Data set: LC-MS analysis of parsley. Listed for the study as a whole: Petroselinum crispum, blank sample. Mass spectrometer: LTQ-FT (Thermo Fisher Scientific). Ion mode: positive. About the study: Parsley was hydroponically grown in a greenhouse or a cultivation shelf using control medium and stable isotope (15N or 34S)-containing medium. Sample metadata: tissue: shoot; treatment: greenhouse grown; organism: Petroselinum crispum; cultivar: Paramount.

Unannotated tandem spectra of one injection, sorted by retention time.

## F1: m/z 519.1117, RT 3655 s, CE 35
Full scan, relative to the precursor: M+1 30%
+ <8%:
433.2120, 476.0638, 484.8161, 502.2039, 503.1940
++ 8-33%:
434.1398
+++ >33%:
271.0742, 272.1639

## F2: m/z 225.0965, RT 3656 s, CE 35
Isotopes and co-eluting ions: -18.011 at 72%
+ <8%:
94.9261, 109.0201, 110.9618, 115.0844, 125.1195, 132.9752, 137.0222, 141.1301, 149.0490, 161.0669, 165.0771, 166.1513, 167.0219, 168.8827, 193.0607, 210.0636, 211.0202
++ 8-33%:
105.0009, 123.0353, 147.1049, 179.1173, 183.1703, 189.1037, 197.1254, 208.1882
+++ >33%:
184.0094, 207.0560, 209.0009

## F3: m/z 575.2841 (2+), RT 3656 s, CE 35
+ <8%:
364.3777, 429.7900, 456.7961, 485.4094, 495.6627, 496.6627, 556.7404, 598.4460, 858.2941
++ 8-33%:
987.3809
+++ >33%:
494.2684

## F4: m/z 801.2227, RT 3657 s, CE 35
+ <8%:
258.0677, 286.0750, 403.2331, 463.1628, 650.9548, 783.3461
+++ >33%:
301.0850

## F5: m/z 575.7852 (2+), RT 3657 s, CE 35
+ <8%:
430.0391, 485.6298, 495.8295, 557.2714, 598.2781, 727.4448, 858.3011
++ 8-33%:
987.4870, 988.5598
+++ >33%:
494.2170, 494.8533

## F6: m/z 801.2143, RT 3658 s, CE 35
+ <8%:
230.1549, 258.0763, 403.1816, 421.3584, 783.2446
++ 8-33%:
286.0153
+++ >33%:
301.0376

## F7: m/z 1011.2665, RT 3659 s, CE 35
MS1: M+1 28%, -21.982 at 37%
++ 8-33%:
355.0476, 395.0181, 452.9731, 519.1947, 665.3589, 704.9493, 745.4044, 748.4097, 785.5662, 816.9087, 829.4301, 849.3091, 866.7640, 906.8501, 997.1848
+++ >33%:
967.3887, 993.4226

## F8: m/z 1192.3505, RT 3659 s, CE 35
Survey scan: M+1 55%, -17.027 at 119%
++ 8-33%:
692.4906
+++ >33%:
762.2805, 829.2263, 1062.5208

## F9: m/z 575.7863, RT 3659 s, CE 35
+ <8%:
364.2125, 430.1431, 434.0638, 485.5023, 495.4851, 557.3712
+++ >33%:
494.4710

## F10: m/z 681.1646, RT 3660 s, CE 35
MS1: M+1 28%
+ <8%:
258.1961, 433.1614, 463.0684, 505.0992, 531.1485, 595.0883, 663.3346
++ 8-33%:
286.1120
+++ >33%:
301.1348, 549.0913

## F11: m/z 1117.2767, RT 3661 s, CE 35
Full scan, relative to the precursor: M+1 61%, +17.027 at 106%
++ 8-33%:
449.3486, 544.5748, 593.0552, 789.7051, 955.3422, 1016.0765, 1074.6077, 1100.7534
+++ >33%:
517.6035, 585.2944, 618.1708, 648.4738, 746.1354, 794.6442, 810.5608, 911.7195, 1013.6896, 1040.7725, 1041.4746, 1089.4618, 1099.0674

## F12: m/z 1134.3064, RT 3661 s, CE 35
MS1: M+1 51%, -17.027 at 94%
++ 8-33%:
955.5172, 1099.2603
+++ >33%:
643.9155, 972.6606, 1116.9114

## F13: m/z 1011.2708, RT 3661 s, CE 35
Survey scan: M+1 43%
++ 8-33%:
417.2507, 474.7927, 621.4531, 627.4880, 716.3676, 739.3204, 831.5404, 848.4164, 876.4276
+++ >33%:
435.1900, 453.1744, 499.0798, 519.3186, 563.5885, 841.0939, 867.0063, 881.3004, 899.8534, 939.3547, 967.3446, 993.5894

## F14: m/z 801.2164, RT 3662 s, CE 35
+ <8%:
257.0432, 258.0748, 270.9717, 421.1919, 625.0159, 651.1445, 669.1699, 782.6940, 783.5892
++ 8-33%:
286.1539
+++ >33%:
301.1653

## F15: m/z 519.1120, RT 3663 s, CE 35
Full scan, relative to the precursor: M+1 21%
+ <8%:
475.1259, 501.0573
++ 8-33%:
433.1502
+++ >33%:
271.0613

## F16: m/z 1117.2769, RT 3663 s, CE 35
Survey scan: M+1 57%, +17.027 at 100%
++ 8-33%:
577.3077, 616.8684, 835.6104, 954.9272, 955.9501, 1046.7689
+++ >33%:
414.3326, 569.8484, 618.2267, 1099.5294, 1100.5862

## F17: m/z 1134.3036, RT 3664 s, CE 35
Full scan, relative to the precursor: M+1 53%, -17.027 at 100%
++ 8-33%:
933.4215, 1091.0946
+++ >33%:
511.8375, 997.2134, 1067.6089

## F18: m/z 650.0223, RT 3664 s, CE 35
++ 8-33%:
341.3336, 343.0186, 357.2147, 433.1094, 457.4325, 462.1526, 473.4702, 519.4693, 520.1675, 521.1002, 551.5258, 583.3085, 585.8925, 587.3908, 595.9721, 605.2776, 615.5049, 616.4645, 617.3926, 618.5551, 619.8870, 629.1025, 634.0659
+++ >33%:
271.1541, 508.2862, 613.1243, 631.3456, 632.2429

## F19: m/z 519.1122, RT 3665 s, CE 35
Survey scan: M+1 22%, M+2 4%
+ <8%:
475.0974, 500.9915
++ 8-33%:
433.0695
+++ >33%:
270.9857

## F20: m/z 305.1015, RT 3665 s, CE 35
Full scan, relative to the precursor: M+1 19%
+ <8%:
287.2226
+++ >33%:
203.0012

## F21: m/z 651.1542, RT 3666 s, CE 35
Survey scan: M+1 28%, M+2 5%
+ <8%:
329.1784, 395.2228, 404.0068, 405.2977, 432.9225, 434.0900, 435.0588, 476.2122, 477.0042, 485.2806, 566.0206, 571.4324, 607.9689, 609.2025, 616.6265, 617.2924, 634.6246, 635.3176
++ 8-33%:
205.0419, 287.1981, 367.1237, 519.0790, 567.1932
+++ >33%:
271.0319, 272.0870, 273.0955, 520.2339, 521.2010

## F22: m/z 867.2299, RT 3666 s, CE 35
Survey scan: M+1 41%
++ 8-33%:
348.1786, 522.2352, 590.9644, 607.0827, 622.5138, 668.2396, 732.1369, 780.3403, 806.9985, 824.4376
+++ >33%:
606.2409, 645.0628, 706.3050, 733.3969, 734.3853, 742.5106, 761.7037, 779.6472, 821.3390, 833.9526, 840.0327, 850.6158

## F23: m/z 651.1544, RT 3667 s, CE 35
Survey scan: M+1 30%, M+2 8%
+ <8%:
313.1865, 403.1503, 433.1151, 475.1776, 501.1111, 565.1215
+++ >33%:
271.0539, 519.1328

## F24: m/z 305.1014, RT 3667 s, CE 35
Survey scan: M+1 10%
+ <8%:
287.1249
+++ >33%:
202.9832

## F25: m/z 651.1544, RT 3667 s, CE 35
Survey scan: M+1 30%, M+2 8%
+ <8%:
315.0898, 329.1315, 395.2447, 404.1664, 405.3333, 413.0713, 433.1309, 434.2512, 435.1559, 476.0483, 477.0870, 490.9747, 503.3950, 564.9735, 566.1010, 567.2408, 609.0296, 634.4666
++ 8-33%:
205.0512, 287.1386, 367.0458, 519.1271, 635.1805
+++ >33%:
271.0891, 272.0627, 273.0910, 520.0987, 521.1758

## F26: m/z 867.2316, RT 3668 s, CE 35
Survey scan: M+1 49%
++ 8-33%:
475.3902, 476.4565, 478.9556, 539.4777, 644.6307, 650.8400, 685.2332, 689.5099, 692.4526, 704.1740, 717.0200, 718.3351, 733.4796, 794.5114, 806.6823, 814.4163, 822.1055, 822.8036, 824.3431, 835.9467, 850.3117
+++ >33%:
271.9638, 482.5269, 706.4414

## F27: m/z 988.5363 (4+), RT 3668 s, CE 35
+ <8%:
579.6333, 743.6575, 859.9196, 862.6432, 916.7246, 1026.6116, 1074.5485, 1156.9656, 1220.1790, 1239.5317
++ 8-33%:
605.9590, 909.9152, 1068.0990, 1117.2704, 1172.9840, 1173.6091, 1201.4629, 1202.1514, 1238.1494, 1238.8533, 1357.3468
+++ >33%:
774.8032, 859.2468, 904.7977, 908.9242, 1067.2080, 1116.6243, 1356.5596

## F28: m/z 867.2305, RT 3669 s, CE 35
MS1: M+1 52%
++ 8-33%:
301.0034, 321.8567, 409.2983, 497.4575, 539.2825, 601.4773, 627.7311, 675.3447, 733.4385, 735.2706, 780.8515, 786.1265, 831.2583, 834.4109, 849.8588
+++ >33%:
270.9200, 406.7888, 421.7979, 705.4466, 709.1672, 731.2313, 761.2271, 804.7439, 805.4692, 817.1575, 823.6159, 848.2130, 849.1097

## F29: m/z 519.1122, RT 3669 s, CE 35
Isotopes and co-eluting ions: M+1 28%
+ <8%:
433.0419, 475.4595, 476.1802, 485.0889, 501.9796, 503.0488
++ 8-33%:
434.1636
+++ >33%:
271.0063, 272.1060

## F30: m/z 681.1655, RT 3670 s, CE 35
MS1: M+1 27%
+ <8%:
258.2911, 367.0392, 409.2416, 415.2656, 433.1166, 434.0795, 462.9410, 464.1240, 489.2107, 505.8979, 532.1437, 534.4205, 554.4954, 595.1793, 600.9481, 620.4883, 621.5339, 638.1323, 651.3361, 663.3475, 664.2242
++ 8-33%:
286.0977, 287.1115, 549.0661, 596.0377
+++ >33%:
301.1053, 302.1344, 550.1269

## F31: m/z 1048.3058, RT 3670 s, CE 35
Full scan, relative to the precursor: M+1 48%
+ <8%:
683.3200, 801.3081, 1005.5845
++ 8-33%:
549.2749, 581.3715, 620.6438, 668.1161, 722.1864, 779.1863, 825.2909, 905.1962, 919.2677, 949.1431, 989.3535, 1031.5889
+++ >33%:
886.6501, 1030.1337

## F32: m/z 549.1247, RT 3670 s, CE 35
+ <8%:
467.4485, 505.0148, 530.2872, 531.2219
++ 8-33%:
463.0849
+++ >33%:
301.0994

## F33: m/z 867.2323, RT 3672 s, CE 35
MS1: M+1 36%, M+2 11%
++ 8-33%:
397.0242, 403.1999, 433.0785, 550.0380, 559.1232, 562.0833, 650.8847, 717.3295, 733.2991
+++ >33%:
271.0900, 556.1163, 563.4338, 609.1771, 619.2817, 627.5060, 649.1875, 701.4120, 705.2440, 735.0961, 779.1935, 797.7448, 811.7735, 823.2633, 831.2562, 834.8940, 837.2800, 849.4343

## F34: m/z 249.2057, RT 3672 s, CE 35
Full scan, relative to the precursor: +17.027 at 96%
+ <8%:
100.9530, 123.0028, 132.9784, 137.0821, 147.1875, 189.0663, 191.2068, 193.0546, 203.1520, 207.1283, 213.1054, 221.1600, 231.9588
++ 8-33%:
114.8843, 116.9801, 174.9903, 231.0757
+++ >33%:
173.0193

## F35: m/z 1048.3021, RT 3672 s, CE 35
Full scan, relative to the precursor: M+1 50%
++ 8-33%:
957.5958, 1012.2112
+++ >33%:
443.2596, 519.2169, 604.3474, 723.3191, 887.5691, 896.7347, 973.4847

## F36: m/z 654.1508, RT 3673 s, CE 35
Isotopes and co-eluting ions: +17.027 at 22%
+ <8%:
329.0878, 354.2002, 503.1849, 622.3493
++ 8-33%:
206.0311, 330.2134, 396.0416, 406.2136, 441.4126, 519.5378, 520.4145, 567.1312, 568.2809, 572.6652, 610.1181, 636.4609
+++ >33%:
205.0773, 271.0117, 272.1209, 273.0248, 274.1248, 287.0312, 288.2218, 367.1199, 368.1662, 521.1130, 522.1120, 635.8377

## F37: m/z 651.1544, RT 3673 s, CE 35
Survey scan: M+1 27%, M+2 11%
+ <8%:
314.2004, 403.0847, 404.2096, 433.1501, 434.1603, 475.2048, 476.0504, 501.2832, 502.2672, 565.1685, 566.1320, 633.9800
+++ >33%:
271.1386, 272.0709, 519.0685, 520.1835

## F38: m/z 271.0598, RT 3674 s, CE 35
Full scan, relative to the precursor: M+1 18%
+ <8%:
95.0385, 118.9582, 154.0097, 170.9954, 173.0833, 177.0818, 187.1262, 198.9941, 210.1754, 213.1206, 221.9333, 229.9983, 239.1346, 240.1757, 241.0706, 242.2302, 243.2771, 254.1232
++ 8-33%:
120.9677, 144.8832, 162.8763, 203.0473, 211.1235, 225.1503, 252.1084
+++ >33%:
152.9727, 228.9666, 253.1102

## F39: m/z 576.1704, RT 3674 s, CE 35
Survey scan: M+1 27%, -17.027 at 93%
+ <8%:
208.9161, 218.9025, 255.0715, 309.2205, 355.2584, 358.9241, 371.4473, 391.2328, 420.3967, 421.1414, 430.0846, 440.1007, 442.2624, 443.1629, 456.0063, 464.2127, 481.3828, 488.9998, 526.9483, 534.3405, 540.4102, 562.1613, 566.7957
++ 8-33%:
557.1013, 558.3404
+++ >33%:
394.9071, 494.3964, 495.4077

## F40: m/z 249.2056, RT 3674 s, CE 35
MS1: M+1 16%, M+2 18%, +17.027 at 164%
+ <8%:
101.0051, 132.9843, 135.0416, 158.8124, 164.9499, 175.1563, 187.1856, 189.0935, 190.9724, 193.1486, 203.0986, 204.9950, 207.0335, 216.9769, 220.9612, 232.0570
++ 8-33%:
115.0268, 116.9496, 231.1737
+++ >33%:
172.9976

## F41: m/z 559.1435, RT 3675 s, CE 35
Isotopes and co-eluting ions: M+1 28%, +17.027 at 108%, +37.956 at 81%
+ <8%:
232.9476, 334.9857, 354.2581, 406.3181, 411.2775, 424.3339, 427.3593, 430.4624, 441.4641, 444.3912, 455.5251, 460.0376, 471.3760, 513.1462, 515.2213, 527.6840, 530.1299, 533.7169, 534.5325, 543.4084, 549.7163
++ 8-33%:
353.3450, 395.0272, 469.0827, 522.7100, 540.3646, 541.1155
+++ >33%:
478.2484

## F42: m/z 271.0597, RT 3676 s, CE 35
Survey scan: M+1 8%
+ <8%:
131.0814, 157.0664, 160.9561, 163.0594, 173.0078, 187.1440, 189.0518, 208.1672, 211.0794, 213.1972, 215.0310, 222.0318, 226.0640, 234.0092, 235.2369, 242.0393
++ 8-33%:
118.8699, 121.0604, 144.9779, 146.9521, 153.9897, 203.1270, 225.0154, 229.1561, 243.1371, 252.1654
+++ >33%:
152.9598, 253.1784

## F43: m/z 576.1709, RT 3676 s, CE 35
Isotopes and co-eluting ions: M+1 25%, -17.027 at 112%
+ <8%:
191.0347, 255.2698, 327.2529, 343.0535, 348.1776, 368.9169, 370.1611, 372.1352, 402.4053, 417.3322, 432.2781, 451.3427, 486.0806, 495.9375, 509.9839, 513.3000, 515.2144, 515.9258, 539.5612, 553.2074, 559.1182, 566.5417
++ 8-33%:
540.2064, 557.4373, 558.5108
+++ >33%:
395.0007, 494.3297, 495.2502

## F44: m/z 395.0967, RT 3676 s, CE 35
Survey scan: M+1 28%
+ <8%:
119.0094, 127.0791, 165.0503, 213.0353, 217.2684, 273.1371, 335.3090
++ 8-33%:
231.0666, 291.1654, 377.2819
+++ >33%:
147.0540

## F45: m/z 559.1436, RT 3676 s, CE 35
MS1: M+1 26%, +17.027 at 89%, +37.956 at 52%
+ <8%:
212.9653, 223.2433, 233.0367, 293.3278, 313.1373, 324.8735, 334.8561, 339.6541, 400.3611, 413.0134, 428.4471, 437.2359, 479.2502, 499.5202, 512.1403, 524.3539, 527.4136
++ 8-33%:
305.1160, 427.2960, 436.2061, 469.3871, 470.7175, 515.1015, 523.0927, 540.3375, 541.9888
+++ >33%:
478.3191, 541.2288

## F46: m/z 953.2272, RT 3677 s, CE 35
+ <8%:
558.2387, 682.3095, 689.7097, 788.9711
++ 8-33%:
289.0775, 313.3160, 331.2839, 333.2136, 434.9720, 475.1337, 532.4449, 575.3723, 686.9495, 702.3723, 771.3342, 790.5591, 819.2640, 889.0438, 893.7181, 916.0177
+++ >33%:
472.9874, 909.3963, 935.1229

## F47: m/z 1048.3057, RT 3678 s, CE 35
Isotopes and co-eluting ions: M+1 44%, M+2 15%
++ 8-33%:
308.2673, 722.9114, 797.3929, 896.3163, 986.1626, 987.5780, 1011.9274, 1029.3677
+++ >33%:
486.4415, 605.3027, 885.1847, 886.2246, 995.9529

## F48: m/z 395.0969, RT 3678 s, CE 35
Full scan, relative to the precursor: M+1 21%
+ <8%:
118.9792, 126.9904, 164.9920, 186.9435, 213.0148, 255.0140, 273.2062, 335.1706, 351.1465, 359.1410, 376.3466
++ 8-33%:
231.0223, 291.1848, 377.2273
+++ >33%:
146.9835

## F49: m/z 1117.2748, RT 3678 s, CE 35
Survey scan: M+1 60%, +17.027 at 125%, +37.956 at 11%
+ <8%:
453.5192, 490.8909, 684.5433
++ 8-33%:
449.1682, 469.7268, 538.6182, 567.3621, 594.9464, 617.0232, 649.0821, 696.6642, 753.8420, 851.5964, 885.3334, 918.4736, 954.5045, 982.9164, 998.5439, 1018.6088, 1020.1138, 1031.2078, 1069.3491, 1070.3612, 1097.6582, 1098.4366
+++ >33%:
705.5552, 811.2723, 859.7806

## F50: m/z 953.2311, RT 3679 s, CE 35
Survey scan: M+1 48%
++ 8-33%:
403.3727, 462.9261, 559.2976, 636.1673, 645.3734, 657.5128, 691.1021, 755.9604, 773.2111, 791.4715, 867.7181
+++ >33%:
363.1066, 395.1010, 477.3794, 511.3484, 613.3527, 700.6022, 745.4437, 764.8298, 772.5540, 789.3129, 824.6971, 832.4453, 908.8319, 934.8994

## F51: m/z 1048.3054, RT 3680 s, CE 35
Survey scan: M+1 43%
++ 8-33%:
380.1608, 482.2142, 542.2139, 659.5313, 706.2423, 738.0173, 894.3359
+++ >33%:
417.1477, 518.1663, 645.3566, 735.6160, 799.7917, 864.2239, 962.2382, 976.1843, 1012.1316, 1029.5332, 1030.4319
